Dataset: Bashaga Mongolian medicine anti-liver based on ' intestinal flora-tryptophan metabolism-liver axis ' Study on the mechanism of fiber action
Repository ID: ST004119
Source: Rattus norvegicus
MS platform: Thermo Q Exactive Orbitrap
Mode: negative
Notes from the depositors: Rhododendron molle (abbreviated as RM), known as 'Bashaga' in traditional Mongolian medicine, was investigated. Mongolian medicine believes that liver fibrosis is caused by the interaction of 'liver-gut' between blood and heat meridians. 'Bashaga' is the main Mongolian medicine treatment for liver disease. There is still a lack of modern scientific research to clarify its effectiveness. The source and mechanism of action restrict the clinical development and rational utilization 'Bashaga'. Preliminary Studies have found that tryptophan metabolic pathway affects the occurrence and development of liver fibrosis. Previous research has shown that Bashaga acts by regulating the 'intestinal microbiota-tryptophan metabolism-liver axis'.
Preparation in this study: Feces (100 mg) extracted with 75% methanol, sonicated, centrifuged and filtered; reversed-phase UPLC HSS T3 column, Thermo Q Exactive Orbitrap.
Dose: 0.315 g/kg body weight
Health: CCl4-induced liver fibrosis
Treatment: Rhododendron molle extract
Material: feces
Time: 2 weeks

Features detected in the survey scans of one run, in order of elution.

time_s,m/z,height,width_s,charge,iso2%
622,352.905,3.9e4,22,-,-
624,412.104,4.0e5,9,1,-
624,346.101,4.0e5,9,-,-
624,356.130,3.2e5,11,1,-
624,463.285,2.5e5,13,1,-
624,526.278,2.2e5,6,-,-
624,325.132,2.1e5,11,-,-
624,473.363,1.9e5,19,-,-
624,453.395,1.6e5,43,1,-
624,495.039,1.4e5,13,-,-
624,199.850,1.3e5,28,1,-
624,348.097,1.2e5,11,-,-
624,115.915,9.5e4,28,-,-
624,329.028,8.6e4,28,-,-
624,160.934,7.3e4,15,-,-
624,239.128,6.1e4,11,-,-
624,115.886,4.7e4,15,-,-
624,379.216,3.7e4,15,-,-
627,267.928,1.7e5,54,-,-
627,466.307,1.5e5,134,-,-
627,549.319,9.0e4,39,1,-
627,427.179,7.7e4,6,-,-
627,323.259,6.3e4,9,-,-
627,365.141,4.7e4,11,-,-
627,257.856,4.4e4,17,-,-
627,481.298,4.3e4,11,-,-
627,331.972,4.0e4,15,-,-
627,531.241,3.9e4,21,-,-
627,254.852,3.9e4,22,-,-
627,347.222,3.4e4,13,-,-
629,715.390,3.5e5,9,-,-
629,386.291,3.3e5,6,1,-
629,431.316,3.0e5,13,1,-
629,338.270,2.0e5,17,-,-
629,217.853,1.6e5,45,-,-
629,552.437,1.1e5,9,-,-
629,475.343,1.0e5,9,-,-
629,376.262,7.8e4,9,-,-
629,543.376,6.5e4,13,-,-
629,259.950,6.1e4,17,-,-
629,396.891,5.8e4,67,-,-
629,477.358,5.6e4,13,-,-
629,116.933,5.4e4,58,-,-
629,338.761,5.2e4,11,-,-
629,316.778,4.1e4,32,-,-
629,341.823,4.0e4,9,-,-
629,102.955,3.4e4,45,-,-
629,227.906,3.4e4,34,-,-
631,256.846,3.1e5,49,-,-
631,149.993,2.4e5,84,-,-
631,299.259,2.3e5,9,-,-
631,565.358,6.8e4,11,-,-
631,323.813,5.4e4,24,-,-
631,218.852,4.3e4,17,-,-
631,285.841,3.3e4,17,-,-
631,291.875,3.2e4,21,-,-
633,419.317,2.3e5,13,-,-
633,115.915,9.9e4,28,-,-
633,425.163,9.1e4,11,-,-
633,174.886,5.8e4,34,-,-
633,342.872,4.9e4,36,-,-
633,174.001,4.0e4,19,-,-
633,366.301,4.0e4,11,-,-
633,375.184,3.8e4,11,-,-
635,417.301,4.4e5,6,-,-
635,365.230,2.4e5,11,-,-
635,397.168,2.3e5,8,-,-
635,382.221,2.2e5,8,1,-
635,541.262,2.0e5,8,1,-
635,447.348,1.6e5,11,-,-
635,573.288,1.2e5,8,-,-
635,497.294,1.1e5,24,-,-
635,553.320,6.3e4,8,-,-
635,116.961,5.3e4,34,-,-
635,400.285,4.6e4,13,-,-
635,285.189,4.3e4,11,-,-
635,611.428,4.0e4,6,-,-
635,410.860,3.7e4,8,-,-
637,388.285,4.7e5,9,1,-
637,327.290,2.4e5,6,-,-
637,181.071,2.3e5,103,-,-
637,427.215,2.1e5,11,-,-
637,543.278,1.8e5,9,-,-
637,533.257,1.2e5,13,-,-
637,146.920,1.1e5,24,-,-
637,488.210,9.0e4,6,-,-
637,399.184,6.6e4,11,-,-
637,129.935,5.9e4,13,-,-
637,509.329,5.7e4,21,-,-
637,359.863,5.4e4,21,-,-
637,229.915,4.9e4,15,-,-
639,454.317,4.8e5,9,1,-
639,184.915,1.4e5,54,-,-
639,527.304,9.5e4,11,-,-
639,321.043,7.8e4,15,-,-
639,490.238,5.7e4,13,-,-
639,157.970,5.1e4,51,-,-
639,519.072,5.0e4,13,-,-
639,966.574,4.7e4,9,-,-
639,236.949,4.5e4,17,-,-
